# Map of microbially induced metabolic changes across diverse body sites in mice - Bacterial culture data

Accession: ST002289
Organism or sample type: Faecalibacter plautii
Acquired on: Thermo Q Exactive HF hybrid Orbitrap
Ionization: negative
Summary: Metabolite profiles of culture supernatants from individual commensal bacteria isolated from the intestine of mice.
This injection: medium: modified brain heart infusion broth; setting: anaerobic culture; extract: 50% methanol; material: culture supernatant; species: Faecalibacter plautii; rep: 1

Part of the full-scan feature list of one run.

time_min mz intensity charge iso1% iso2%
4.79 244.027 1.5e4 - - -
4.79 231.955 1.4e4 - - -
4.79 256.022 1.3e4 - - -
4.79 467.212 1.3e4 - - -
4.79 130.050 1.2e4 - - -
4.79 128.011 1.2e4 - - -
4.79 251.006 1.1e4 - - -
4.80 366.107 7.6e4 - - -
4.80 278.980 5.8e4 - - -
4.80 265.074 4.7e4 - - -
4.80 267.952 2.5e4 - - -
4.80 373.123 2.2e4 - - -
4.80 212.001 2.2e4 - - -
4.80 179.100 1.9e4 - - -
4.80 225.123 1.3e4 - - -
4.81 177.040 1.5e4 - - -
4.82 110.975 1.0e5 - - -
4.82 105.960 8.5e4 - - -
4.82 338.171 7.4e4 1 20 -
4.82 185.056 6.8e4 - - -
4.82 358.143 4.6e4 - - -
4.82 157.870 2.9e4 - - -
4.82 307.998 1.6e4 - - -
4.82 381.084 1.4e4 - - -
4.82 314.098 1.1e4 - - -
4.83 131.034 1.0e5 - - -
4.83 149.045 7.7e4 - - -
4.83 388.186 6.9e4 1 25 -
4.83 270.090 5.4e4 1 25 -
4.83 211.996 5.2e4 - - -
4.83 306.967 4.6e4 - - -
4.83 85.029 4.3e4 - - -
4.83 310.076 3.4e4 - - -
4.83 89.009 3.4e4 - - -
4.83 61.979 3.3e4 - - -
4.83 169.025 2.3e4 - - -
4.83 243.134 1.9e4 - - -
4.83 129.019 1.9e4 - - -
4.83 114.027 1.9e4 - - -
4.83 319.982 1.9e4 - - -
